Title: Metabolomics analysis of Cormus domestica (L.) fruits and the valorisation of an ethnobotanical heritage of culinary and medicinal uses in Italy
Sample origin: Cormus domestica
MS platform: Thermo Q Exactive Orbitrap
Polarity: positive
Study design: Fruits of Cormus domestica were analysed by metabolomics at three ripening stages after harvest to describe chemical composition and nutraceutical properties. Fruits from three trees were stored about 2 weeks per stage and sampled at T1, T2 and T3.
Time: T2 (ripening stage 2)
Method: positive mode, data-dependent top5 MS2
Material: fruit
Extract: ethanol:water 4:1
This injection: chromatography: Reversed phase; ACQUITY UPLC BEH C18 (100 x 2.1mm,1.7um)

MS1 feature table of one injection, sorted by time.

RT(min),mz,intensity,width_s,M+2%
0.04,159.969,3.0e6,23,-
0.05,118.086,5.9e6,23,-
0.06,136.953,1.1e6,23,-
0.06,198.097,9.8e5,23,-
0.06,391.284,8.7e5,25,-
0.08,161.969,1.5e6,23,-
0.08,173.985,1.4e6,23,-
0.09,283.263,9.4e5,24,-
0.11,85.028,3.8e6,25,-
0.11,183.086,2.9e6,25,-
0.13,98.984,8.2e5,23,-
0.24,84.960,3.0e6,23,-
0.26,129.052,4.6e6,23,-
0.26,172.992,1.8e6,23,-
0.26,90.948,7.2e5,23,-
0.29,99.080,9.6e5,25,-
0.36,136.990,8.1e5,25,-
0.37,150.969,4.4e6,23,-
0.37,102.128,3.2e6,25,-
0.37,104.963,2.7e6,23,-
0.37,122.096,2.5e6,25,-
0.37,164.984,2.4e6,23,-
0.37,125.039,2.1e6,24,-
0.37,111.023,1.9e6,24,-
0.37,175.985,9.7e5,24,-
0.37,139.018,9.7e5,25,-
0.37,122.974,9.0e5,23,-
0.38,124.039,7.3e5,25,-
0.40,158.963,2.4e6,25,-
0.40,191.022,1.8e6,3,-
0.40,138.989,1.8e6,5,-
0.40,153.033,7.9e5,24,-
0.41,102.011,6.3e6,3,-
0.41,114.040,5.8e6,3,-
0.41,231.035,5.6e6,3,-
0.41,181.002,5.3e6,3,-
0.41,166.986,5.3e6,3,-
0.41,286.958,5.2e6,4,-
0.41,138.991,4.8e6,3,-
0.41,106.963,3.9e6,3,-
0.41,93.021,3.0e6,3,-
0.41,88.952,3.0e6,2,-
0.41,265.023,2.8e6,3,-
0.41,177.007,1.9e6,3,-
0.41,160.960,1.8e6,25,-
0.41,101.005,1.8e6,3,-
0.41,144.981,1.8e6,3,-
0.41,148.027,1.6e6,3,-
0.41,251.160,1.5e6,3,-
0.41,251.043,1.4e6,4,-
0.41,174.975,1.3e6,24,-
0.41,152.969,1.1e6,2,-
0.41,129.979,7.3e5,16,-
0.41,101.025,7.2e5,4,-
0.42,130.086,1.6e6,3,-
0.43,188.176,2.0e6,3,-
0.46,189.016,4.8e6,2,-
0.46,203.032,2.1e6,3,-
0.46,91.461,1.6e6,6,-
0.47,86.060,2.4e6,4,-
0.47,122.081,1.9e6,2,-
0.48,265.092,5.6e6,3,-
0.48,451.144,5.4e6,3,-
0.48,286.092,3.7e6,5,-
0.48,365.066,3.0e6,2,-
0.48,129.065,3.0e6,3,-
0.48,432.171,2.7e6,3,-
0.48,327.128,2.1e6,4,-
0.48,194.102,1.8e6,7,-
0.48,147.084,1.4e6,3,-
0.48,457.154,1.2e6,3,-
0.48,100.076,1.1e6,3,-
0.49,211.060,7.0e6,4,-
0.49,169.049,6.7e6,8,-
0.49,187.060,6.4e6,12,-
0.49,236.112,4.9e6,4,-
0.49,649.218,4.5e6,3,-
0.49,114.091,4.4e6,2,-
0.49,256.081,4.0e6,3,-
0.49,124.039,3.8e6,10,-
0.49,291.130,3.7e6,4,-
0.49,351.068,3.7e6,3,-
0.49,162.112,3.6e6,3,-
0.49,337.053,3.5e6,2,-
0.49,191.102,3.1e6,3,-
0.49,117.067,3.1e6,3,-
0.49,135.044,3.0e6,5,-
0.49,277.091,2.9e6,7,-
0.49,229.082,2.5e6,3,-
0.49,273.097,2.4e6,4,-
0.49,414.160,2.4e6,5,-
0.49,215.031,1.9e6,4,-
0.49,292.102,1.7e6,4,-
0.49,315.128,8.5e5,3,-
0.50,186.076,7.5e6,5,-
0.50,263.076,7.1e6,6,-
0.50,144.102,6.7e6,8,-
0.50,192.086,6.0e6,5,-
0.50,202.107,5.9e6,3,-
0.50,167.037,5.6e6,3,-
0.50,310.113,5.4e6,4,-
0.50,280.103,5.2e6,3,-
0.50,189.123,5.1e6,3,-
0.50,158.081,5.0e6,7,-
0.50,188.128,5.0e6,3,-
0.50,348.070,4.8e6,3,-
0.50,250.092,4.8e6,4,-
0.50,172.096,4.7e6,7,-
0.50,136.062,4.3e6,3,-
0.50,232.118,4.3e6,7,-
0.50,248.113,3.5e6,3,-
0.50,133.061,3.3e6,7,-
0.50,142.086,3.2e6,7,-
0.50,164.092,3.1e6,8,-
0.50,220.081,3.0e6,4,-
0.50,246.061,2.7e6,3,-
0.50,152.070,2.7e6,14,-
0.50,227.058,2.5e6,3,-
0.50,178.071,2.4e6,5,-
0.50,365.165,2.3e6,3,-
0.50,114.055,2.2e6,8,-
0.50,260.113,1.9e6,5,-
0.50,178.107,1.8e6,6,-
0.50,339.129,1.8e6,4,-
0.50,321.118,1.8e6,5,-
0.50,216.086,1.6e6,6,-
0.50,243.026,1.5e6,4,-
0.50,386.165,1.5e6,4,-
0.50,303.107,1.4e6,5,-
0.50,192.123,1.4e6,4,-
0.50,441.123,1.3e6,3,-
0.50,139.050,1.2e6,16,-
0.50,310.149,1.2e6,9,-
0.50,337.112,1.2e6,6,-
0.50,255.086,1.2e6,4,-
0.50,231.026,1.2e6,10,-
0.50,190.071,1.1e6,3,-
0.50,243.119,1.0e6,3,-
0.50,368.155,1.0e6,3,-
0.50,263.052,8.8e5,3,-
0.51,151.039,6.3e6,5,-
0.51,193.049,5.6e6,5,-
0.51,223.081,5.3e6,6,-
0.51,504.192,5.0e6,3,-
0.51,144.065,4.9e6,5,-
0.51,460.202,4.8e6,3,-
0.51,234.097,4.4e6,5,-
0.51,113.000,4.0e6,4,-
0.51,262.128,4.0e6,3,-
0.51,281.063,3.9e6,4,-
0.51,123.044,3.9e6,12,-
0.51,225.075,3.8e6,5,-
0.51,243.086,3.4e6,6,-
0.51,82.065,3.3e6,7,-
0.51,235.081,3.0e6,8,-
0.51,235.060,2.8e6,5,-
0.51,201.076,2.7e6,6,-
0.51,84.081,2.7e6,3,-
0.51,197.102,2.6e6,9,-
0.51,225.015,2.4e6,4,-
0.51,195.086,2.3e6,5,-
0.51,131.010,2.2e6,3,-
0.51,350.144,2.1e6,4,-
0.51,88.039,2.1e6,4,-
0.51,137.060,2.0e6,12,-
0.51,276.144,1.9e6,3,-
0.51,264.107,1.9e6,6,-
0.51,224.113,1.9e6,5,-
0.51,370.170,1.7e6,5,-
0.51,102.055,1.6e6,6,-
0.51,230.102,1.5e6,8,-
0.51,192.050,1.5e6,6,-
0.51,195.005,1.4e6,3,-
0.51,179.091,1.4e6,7,-
0.51,173.021,1.3e6,3,-
0.51,291.047,1.3e6,6,-
0.51,294.118,1.2e6,4,-
0.51,81.277,1.0e6,3,-
0.51,173.056,9.8e5,3,-
0.51,211.027,9.7e5,5,-
0.51,161.081,9.1e5,7,-
0.53,189.076,6.8e6,12,-
0.53,72.081,6.7e6,3,-
0.53,106.050,6.3e6,7,-
0.53,153.076,5.8e6,6,-
0.53,71.049,5.7e6,10,-
0.53,228.144,5.5e6,4,-
0.53,300.165,5.0e6,3,-
0.53,162.076,5.0e6,19,-
0.53,105.054,4.9e6,8,-
0.53,135.065,4.4e6,19,-
0.53,153.054,4.3e6,9,-
0.53,171.065,4.1e6,9,-
0.53,200.113,3.7e6,4,-
0.53,250.128,3.5e6,14,-
0.53,385.132,3.2e6,6,-
0.53,274.092,3.1e6,4,-
0.53,202.071,2.7e6,6,-
0.53,168.065,2.5e6,5,-
0.53,121.065,2.4e6,4,-
